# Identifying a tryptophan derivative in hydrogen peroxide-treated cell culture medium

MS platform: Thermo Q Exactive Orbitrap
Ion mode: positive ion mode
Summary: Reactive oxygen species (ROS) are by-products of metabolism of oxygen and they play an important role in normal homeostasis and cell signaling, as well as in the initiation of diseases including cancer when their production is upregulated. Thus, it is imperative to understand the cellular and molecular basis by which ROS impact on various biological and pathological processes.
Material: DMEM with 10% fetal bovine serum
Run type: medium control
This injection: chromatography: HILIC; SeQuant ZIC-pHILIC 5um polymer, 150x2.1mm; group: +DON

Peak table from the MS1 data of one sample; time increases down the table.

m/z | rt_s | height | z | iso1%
185.0821 | 1222 | 1.3e5 | - | -
175.0754 | 1225 | 1.2e5 | - | -
138.1053 | 1225 | 7.8e4 | - | -
212.0371 | 1225 | 4.2e4 | - | -
125.0380 | 1226 | 1.4e5 | - | -
175.1616 | 1228 | 1.1e5 | - | -
212.0389 | 1229 | 5.2e4 | - | -
212.1491 | 1230 | 4.3e4 | - | -
175.0775 | 1235 | 8.2e4 | - | -
185.0821 | 1235 | 7.2e4 | - | -
212.0397 | 1235 | 4.4e4 | - | -
175.0760 | 1243 | 6.5e4 | - | -
185.0806 | 1243 | 5.5e4 | - | -
212.0378 | 1246 | 5.3e4 | - | -
122.0065 | 1250 | 1.0e5 | - | -
143.0483 | 1259 | 4.0e4 | - | -
137.9838 | 1264 | 1.4e5 | - | -
228.1953 | 1266 | 4.2e4 | - | -
142.9385 | 1272 | 7.4e4 | - | -
114.0916 | 1276 | 3.2e5 | - | -
124.0412 | 1276 | 9.5e4 | - | -
145.1083 | 1276 | 7.2e4 | - | -
124.0414 | 1280 | 7.9e4 | - | -
158.1538 | 1282 | 1.5e5 | - | -
124.0413 | 1293 | 9.8e4 | - | -
124.0413 | 1319 | 9.5e4 | - | -
212.1497 | 1323 | 4.9e4 | - | -
133.0972 | 1323 | 3.6e4 | - | -
124.0414 | 1333 | 9.1e4 | - | -
139.0501 | 1333 | 6.9e4 | - | -
197.0165 | 1336 | 1.1e5 | - | -
157.0283 | 1338 | 5.1e4 | - | -
141.0507 | 1351 | 3.7e5 | 1 | 9
300.6444 | 1351 | 1.6e5 | - | -
116.0022 | 1351 | 8.7e4 | - | -
121.9581 | 1351 | 4.1e4 | - | -
100.0248 | 1352 | 4.2e4 | - | -
124.0413 | 1354 | 9.9e4 | - | -
406.1883 | 1355 | 9.4e4 | - | -
124.0414 | 1359 | 9.0e4 | - | -
198.0004 | 1359 | 8.2e4 | - | -
212.0385 | 1361 | 5.3e4 | - | -
139.0501 | 1368 | 6.1e4 | - | -
212.1493 | 1368 | 4.7e4 | - | -
174.0007 | 1368 | 3.9e4 | - | -
124.0412 | 1377 | 8.6e4 | - | -
292.0741 | 1381 | 4.6e4 | - | -
157.1697 | 1387 | 4.7e5 | - | -
124.0414 | 1387 | 8.4e4 | - | -
193.0943 | 1388 | 5.9e4 | - | -
297.9593 | 1394 | 4.1e4 | - | -
374.9025 | 1401 | 3.8e4 | - | -
212.0377 | 1406 | 5.1e4 | - | -
212.1510 | 1409 | 4.9e4 | - | -
164.9203 | 1410 | 1.1e5 | - | -
130.9665 | 1415 | 1.4e5 | - | -
235.0796 | 1416 | 5.5e4 | - | -
235.9123 | 1417 | 7.9e4 | - | -
181.9386 | 1426 | 5.4e4 | - | -
212.0385 | 1426 | 5.1e4 | - | -
119.0397 | 1430 | 2.7e5 | - | -
250.0503 | 1431 | 1.3e5 | - | -
124.0413 | 1433 | 6.6e4 | - | -
212.1493 | 1433 | 4.6e4 | - | -
120.0238 | 1440 | 7.3e4 | - | -
212.0398 | 1442 | 4.3e4 | - | -
96.9578 | 1448 | 1.2e5 | - | -
146.1650 | 1448 | 6.9e4 | - | -
162.9288 | 1451 | 1.8e5 | - | -
144.9272 | 1451 | 1.7e5 | - | -
203.9551 | 1451 | 9.3e4 | - | -
136.9497 | 1451 | 6.0e4 | - | -
132.9647 | 1451 | 5.9e4 | - | -
78.9563 | 1451 | 3.8e4 | - | -
202.9210 | 1453 | 3.1e5 | - | -
186.9436 | 1453 | 1.8e5 | 1 | 11
140.9712 | 1453 | 1.6e5 | - | -
484.8942 | 1453 | 1.1e5 | - | -
600.2821 | 1453 | 1.1e5 | 1 | 23
120.9724 | 1453 | 1.0e5 | - | -
180.9634 | 1453 | 9.5e4 | - | -
226.9356 | 1453 | 9.3e4 | - | -
204.9125 | 1453 | 6.3e4 | - | -
206.9426 | 1453 | 6.0e4 | - | -
250.8907 | 1453 | 4.4e4 | - | -
268.8923 | 1455 | 1.9e5 | - | -
582.2717 | 1455 | 1.5e5 | 1 | 17
292.9072 | 1455 | 1.1e5 | - | -
291.6391 | 1455 | 8.7e4 | - | -
312.9064 | 1455 | 6.1e4 | - | -
270.8838 | 1455 | 4.7e4 | - | -
356.8960 | 1455 | 4.7e4 | - | -
184.9193 | 1455 | 4.3e4 | - | -
308.8848 | 1457 | 9.9e4 | - | -
252.0244 | 1457 | 7.7e4 | - | -
296.0505 | 1457 | 6.0e4 | - | -
236.0721 | 1457 | 4.1e4 | - | -
128.9809 | 1459 | 4.0e5 | - | -
166.9745 | 1459 | 1.0e5 | - | -
374.8564 | 1459 | 8.2e4 | - | -
358.8789 | 1459 | 8.0e4 | - | -
174.1275 | 1459 | 6.8e4 | - | -
160.1805 | 1459 | 6.3e4 | - | -
310.8763 | 1459 | 5.3e4 | - | -
378.8780 | 1459 | 4.4e4 | - | -
121.9661 | 1459 | 4.0e4 | - | -
455.8631 | 1461 | 1.3e5 | - | -
129.0580 | 1461 | 9.8e4 | - | -
128.9322 | 1461 | 7.9e4 | - | -
582.3373 | 1461 | 6.5e4 | - | -
507.3742 | 1461 | 5.2e4 | - | -
292.8751 | 1461 | 5.1e4 | - | -
94.0455 | 1461 | 4.3e4 | - | -
129.0549 | 1461 | 4.0e4 | - | -
537.8729 | 1463 | 4.2e5 | - | -
519.8364 | 1463 | 2.5e5 | - | -
622.3567 | 1463 | 2.5e5 | 2 | 57
580.3656 | 1463 | 1.2e5 | - | -
613.3390 | 1463 | 1.2e5 | - | -
128.5485 | 1463 | 1.1e5 | - | -
848.7188 | 1463 | 1.0e5 | - | -
360.8769 | 1463 | 9.1e4 | - | -
276.9393 | 1463 | 6.7e4 | - | -
84.9639 | 1463 | 4.7e4 | - | -
487.8669 | 1465 | 3.8e5 | - | -
748.3298 | 1465 | 3.0e5 | - | -
128.8470 | 1465 | 1.5e5 | - | -
297.0083 | 1465 | 1.4e5 | - | -
128.9289 | 1465 | 1.4e5 | - | -
413.8719 | 1465 | 1.3e5 | - | -
832.8127 | 1465 | 1.2e5 | - | -
699.7949 | 1465 | 1.0e5 | - | -
949.2670 | 1465 | 9.4e4 | - | -
353.4315 | 1465 | 7.8e4 | - | -
594.8317 | 1465 | 6.8e4 | - | -
422.8905 | 1465 | 6.5e4 | - | -
78.0319 | 1465 | 6.4e4 | - | -
248.9304 | 1465 | 5.6e4 | - | -
549.0973 | 1465 | 4.4e4 | - | -
78.2686 | 1465 | 3.7e4 | - | -
168.9850 | 1467 | 5.2e5 | - | -
779.8322 | 1467 | 3.6e5 | - | -
169.9490 | 1467 | 3.6e5 | - | -
539.8457 | 1467 | 3.3e5 | - | -
209.9719 | 1467 | 3.2e5 | - | -
603.8188 | 1467 | 3.1e5 | - | -
634.8190 | 1467 | 3.1e5 | - | -
517.8638 | 1467 | 3.0e5 | - | -
170.9497 | 1467 | 3.0e5 | - | -
499.8269 | 1467 | 2.8e5 | - | -
466.8410 | 1467 | 2.8e5 | - | -
605.7911 | 1467 | 2.7e5 | - | -
832.3115 | 1467 | 2.7e5 | - | -
696.8502 | 1467 | 2.5e5 | - | -
759.8211 | 1467 | 2.3e5 | - | -
687.8011 | 1467 | 2.3e5 | - | -
644.3388 | 1467 | 2.3e5 | - | -
802.8144 | 1467 | 1.9e5 | - | -
583.8096 | 1467 | 1.8e5 | - | -
475.8725 | 1467 | 1.8e5 | - | -
487.8408 | 1467 | 1.8e5 | - | -
319.0035 | 1467 | 1.7e5 | - | -
297.0112 | 1467 | 1.7e5 | - | -
413.8591 | 1467 | 1.5e5 | - | -
711.7549 | 1467 | 1.4e5 | - | -
495.8817 | 1467 | 1.4e5 | - | -
318.7980 | 1467 | 1.4e5 | - | -
340.9968 | 1467 | 1.3e5 | - | -
824.7650 | 1467 | 1.3e5 | - | -
477.8454 | 1467 | 1.3e5 | - | -
185.1144 | 1467 | 1.2e5 | - | -
666.3206 | 1467 | 1.1e5 | - | -
186.9561 | 1467 | 1.0e5 | - | -
708.3116 | 1467 | 9.8e4 | - | -
846.7471 | 1467 | 9.7e4 | - | -
740.8141 | 1467 | 8.8e4 | - | -
371.8809 | 1467 | 8.7e4 | - | -
624.3296 | 1467 | 8.4e4 | - | -
538.3751 | 1467 | 8.1e4 | - | -
593.3290 | 1467 | 7.8e4 | - | -
381.0079 | 1467 | 7.3e4 | - | -
279.2554 | 1467 | 7.1e4 | - | -
142.9665 | 1467 | 7.0e4 | - | -
527.1026 | 1467 | 6.6e4 | - | -
157.0793 | 1467 | 6.6e4 | - | -
157.0829 | 1467 | 6.5e4 | - | -
773.7560 | 1467 | 6.4e4 | - | -
212.9915 | 1467 | 5.9e4 | - | -
453.8909 | 1467 | 5.8e4 | - | -
115.4056 | 1467 | 5.7e4 | - | -
447.0161 | 1467 | 5.1e4 | - | -
234.9838 | 1469 | 5.0e5 | - | -
698.7662 | 1469 | 3.7e5 | - | -
104.0086 | 1469 | 3.0e5 | - | -
999.7739 | 1469 | 3.0e5 | - | -
917.7647 | 1469 | 2.8e5 | - | -
274.9938 | 1469 | 2.6e5 | - | -
728.3210 | 1469 | 2.5e5 | - | -
235.1125 | 1469 | 2.2e5 | - | -
169.0647 | 1469 | 2.1e5 | - | -
602.3476 | 1469 | 1.8e5 | 2 | 67
770.8124 | 1469 | 1.5e5 | - | -
655.3292 | 1469 | 1.5e5 | - | -
938.7765 | 1469 | 1.4e5 | - | -
865.2832 | 1469 | 1.3e5 | - | -
870.7016 | 1469 | 1.2e5 | - | -
678.7688 | 1469 | 1.2e5 | - | -
253.9308 | 1469 | 1.1e5 | - | -
560.3564 | 1469 | 1.1e5 | - | -
519.8238 | 1469 | 1.0e5 | - | -
837.7289 | 1469 | 9.9e4 | - | -
991.7585 | 1469 | 9.6e4 | - | -
549.3655 | 1469 | 8.6e4 | - | -
303.5192 | 1469 | 8.1e4 | - | -
461.6246 | 1469 | 7.8e4 | - | -
157.0803 | 1469 | 6.7e4 | - | -
319.2088 | 1469 | 6.1e4 | - | -
531.3285 | 1469 | 5.1e4 | - | -
886.7638 | 1472 | 1.5e5 | - | -
129.0596 | 1472 | 1.4e5 | - | -
981.7382 | 1472 | 9.2e4 | - | -
128.9323 | 1472 | 8.9e4 | - | -
128.9719 | 1472 | 8.5e4 | - | -
254.9318 | 1472 | 6.9e4 | - | -
783.7768 | 1472 | 6.6e4 | - | -
214.9394 | 1472 | 5.1e4 | - | -
129.0425 | 1472 | 4.5e4 | - | -
843.3027 | 1474 | 3.8e5 | 2 | 67
718.8003 | 1474 | 3.4e5 | - | -
948.7645 | 1474 | 3.4e5 | - | -
927.2846 | 1474 | 3.2e5 | 2 | 70
274.8250 | 1474 | 3.0e5 | 3 | 34
686.3295 | 1474 | 2.9e5 | 2 | 46
359.2391 | 1474 | 2.8e5 | 1 | 16
102.9746 | 1474 | 2.7e5 | - | -
950.7383 | 1474 | 2.4e5 | - | -
129.0068 | 1474 | 2.1e5 | - | -
959.7556 | 1474 | 2.1e5 | - | -
625.8009 | 1474 | 2.0e5 | - | -
645.8097 | 1474 | 1.8e5 | - | -
980.2664 | 1474 | 1.7e5 | 2 | 63
709.7827 | 1474 | 1.6e5 | - | -
697.3207 | 1474 | 1.4e5 | 2 | 67
678.7837 | 1474 | 1.4e5 | - | -
835.7556 | 1474 | 1.4e5 | - | -
762.7642 | 1474 | 1.4e5 | - | -
319.0001 | 1474 | 1.3e5 | - | -
751.7739 | 1474 | 1.3e5 | - | -
317.9151 | 1474 | 1.3e5 | - | -
128.7761 | 1474 | 1.2e5 | - | -
211.9512 | 1474 | 1.1e5 | - | -
970.7472 | 1474 | 1.1e5 | - | -
488.8422 | 1474 | 9.7e4 | - | -
792.2937 | 1474 | 9.1e4 | - | -
380.7386 | 1474 | 8.7e4 | - | -
628.3254 | 1474 | 8.2e4 | - | -
402.7329 | 1474 | 8.0e4 | - | -
186.9384 | 1474 | 7.7e4 | - | -
129.3566 | 1474 | 6.8e4 | - | -
128.9862 | 1474 | 6.8e4 | - | -
360.8900 | 1474 | 6.8e4 | - | -
127.9696 | 1474 | 6.7e4 | - | -
100.5309 | 1474 | 5.9e4 | - | -
446.6744 | 1474 | 5.4e4 | - | -
541.8185 | 1476 | 5.2e5 | - | -
764.7374 | 1476 | 3.9e5 | - | -
665.8189 | 1476 | 3.9e5 | 1 | 15
801.3118 | 1476 | 3.8e5 | 2 | 127
707.8099 | 1476 | 3.6e5 | - | -
844.7737 | 1476 | 3.3e5 | - | -
274.9911 | 1476 | 3.2e5 | - | -
826.7379 | 1476 | 3.1e5 | - | -
706.3386 | 1476 | 3.0e5 | 2 | 58
147.9978 | 1476 | 2.9e5 | - | -
625.7874 | 1476 | 2.9e5 | - | -
854.2938 | 1476 | 2.7e5 | 2 | 62
561.8274 | 1476 | 2.6e5 | - | -
770.3118 | 1476 | 2.5e5 | - | -
488.8677 | 1476 | 2.4e5 | - | -
190.9533 | 1476 | 2.3e5 | - | -
916.2936 | 1476 | 2.3e5 | - | -
667.7916 | 1476 | 2.2e5 | - | -
932.7015 | 1476 | 2.1e5 | - | -
958.2851 | 1476 | 2.1e5 | 2 | 63
105.9878 | 1476 | 1.8e5 | - | -
398.8840 | 1476 | 1.8e5 | - | -
780.8322 | 1476 | 1.6e5 | - | -
572.8055 | 1476 | 1.6e5 | - | -
526.8309 | 1476 | 1.6e5 | - | -
910.7198 | 1476 | 1.5e5 | - | -
781.3029 | 1476 | 1.5e5 | - | -
866.7554 | 1476 | 1.3e5 | - | -
251.9435 | 1476 | 1.3e5 | - | -
823.2940 | 1476 | 1.1e5 | 2 | 106
381.0327 | 1476 | 1.1e5 | - | -
897.7548 | 1476 | 1.1e5 | - | -
128.9344 | 1476 | 1.1e5 | - | -
129.3599 | 1476 | 1.1e5 | - | -
444.8723 | 1476 | 1.0e5 | - | -
700.7643 | 1476 | 1.0e5 | - | -
907.2760 | 1476 | 1.0e5 | 2 | 144
941.7195 | 1476 | 8.3e4 | - | -
888.7120 | 1476 | 7.6e4 | - | -
866.7305 | 1476 | 7.5e4 | - | -
403.0277 | 1476 | 7.1e4 | - | -
465.0627 | 1476 | 6.9e4 | - | -
208.9927 | 1476 | 6.7e4 | - | -
929.2548 | 1476 | 5.8e4 | 2 | 117
115.4068 | 1476 | 3.7e4 | - | -
990.7564 | 1478 | 5.2e5 | - | -
782.7740 | 1478 | 5.1e5 | - | -
864.7829 | 1478 | 4.6e5 | 1 | 18
717.3302 | 1478 | 4.4e5 | 2 | 126
804.7557 | 1478 | 4.3e5 | - | -
675.3385 | 1478 | 4.2e5 | 2 | 51
928.7557 | 1478 | 4.0e5 | 1 | 17
528.8548 | 1478 | 3.7e5 | - | -
550.8364 | 1478 | 3.4e5 | - | -
506.8727 | 1478 | 3.3e5 | - | -
656.8007 | 1478 | 3.2e5 | - | -
885.2936 | 1478 | 3.1e5 | 2 | 138
790.3208 | 1478 | 3.0e5 | 2 | 49
833.7831 | 1478 | 3.0e5 | - | -
633.3477 | 1478 | 3.0e5 | - | -
742.7559 | 1478 | 3.0e5 | - | -
791.7922 | 1478 | 2.7e5 | - | -
874.3021 | 1478 | 2.7e5 | 2 | 84
466.8540 | 1478 | 2.6e5 | - | -
812.3031 | 1478 | 2.4e5 | 2 | 59
729.7918 | 1478 | 2.2e5 | - | -
875.7747 | 1478 | 2.2e5 | 2 | 57
954.6838 | 1478 | 2.2e5 | - | -
393.8629 | 1478 | 2.1e5 | - | -
591.3564 | 1478 | 2.0e5 | 2 | 50
771.7826 | 1478 | 2.0e5 | - | -
813.7737 | 1478 | 1.9e5 | - | -
855.7646 | 1478 | 1.6e5 | - | -
740.7833 | 1478 | 1.4e5 | - | -
930.7287 | 1478 | 1.2e5 | - | -
888.7381 | 1478 | 1.2e5 | 1 | 51
274.6602 | 1478 | 1.2e5 | - | -
904.8003 | 1478 | 1.2e5 | - | -
793.7643 | 1478 | 1.1e5 | - | -
815.7456 | 1478 | 1.1e5 | - | -
488.8355 | 1478 | 9.7e4 | - | -
976.6662 | 1478 | 9.5e4 | - | -
253.9616 | 1478 | 9.4e4 | - | -
540.3479 | 1478 | 8.8e4 | - | -
908.7467 | 1478 | 8.4e4 | - | -
461.6278 | 1478 | 8.4e4 | - | -
972.7197 | 1478 | 8.2e4 | - | -
542.3199 | 1478 | 7.8e4 | - | -
526.6618 | 1478 | 7.3e4 | - | -
133.8434 | 1478 | 7.1e4 | - | -
128.5517 | 1478 | 7.1e4 | - | -
318.5883 | 1478 | 6.8e4 | - | -
960.2569 | 1478 | 6.6e4 | - | -
296.6379 | 1478 | 6.3e4 | - | -
961.7280 | 1478 | 6.1e4 | - | -
635.3213 | 1478 | 6.1e4 | - | -
100.5317 | 1478 | 6.0e4 | - | -
749.3314 | 1478 | 5.0e4 | - | -
463.8974 | 1478 | 4.4e4 | - | -
129.0341 | 1480 | 5.0e5 | - | -
581.8367 | 1480 | 4.7e5 | - | -
759.3209 | 1480 | 4.2e5 | - | -
969.2756 | 1480 | 3.1e5 | 2 | 79
749.8007 | 1480 | 2.9e5 | - | -
664.3481 | 1480 | 2.9e5 | 2 | 59
896.2847 | 1480 | 2.9e5 | - | -
435.8543 | 1480 | 2.5e5 | - | -
497.8544 | 1480 | 2.2e5 | - | -
802.7823 | 1480 | 2.1e5 | - | -
938.2754 | 1480 | 1.9e5 | - | -
318.7951 | 1480 | 1.7e5 | - | -
739.3119 | 1480 | 1.5e5 | 2 | 145
572.8190 | 1480 | 1.3e5 | - | -
939.7449 | 1480 | 1.3e5 | - | -
444.9039 | 1480 | 1.1e5 | - | -
689.7736 | 1480 | 1.0e5 | - | -
919.7369 | 1480 | 9.9e4 | - | -
677.3115 | 1480 | 8.1e4 | - | -
571.3475 | 1480 | 6.9e4 | - | -
226.1955 | 1480 | 6.6e4 | - | -
297.1953 | 1480 | 6.0e4 | - | -
380.4932 | 1480 | 5.9e4 | - | -
582.3380 | 1480 | 5.9e4 | - | -
548.6303 | 1480 | 5.8e4 | - | -
518.3653 | 1480 | 5.8e4 | - | -
81.3417 | 1480 | 5.2e4 | - | -
657.3021 | 1480 | 5.1e4 | - | -
101.6471 | 1480 | 4.1e4 | - | -
340.9934 | 1482 | 1.3e5 | - | -
279.2518 | 1482 | 7.3e4 | - | -
904.7806 | 1482 | 6.7e4 | - | -
88.3575 | 1482 | 5.1e4 | - | -
319.8948 | 1482 | 4.6e4 | - | -
527.0980 | 1482 | 4.4e4 | - | -
128.8744 | 1484 | 4.8e5 | - | -
623.8279 | 1484 | 4.0e5 | - | -
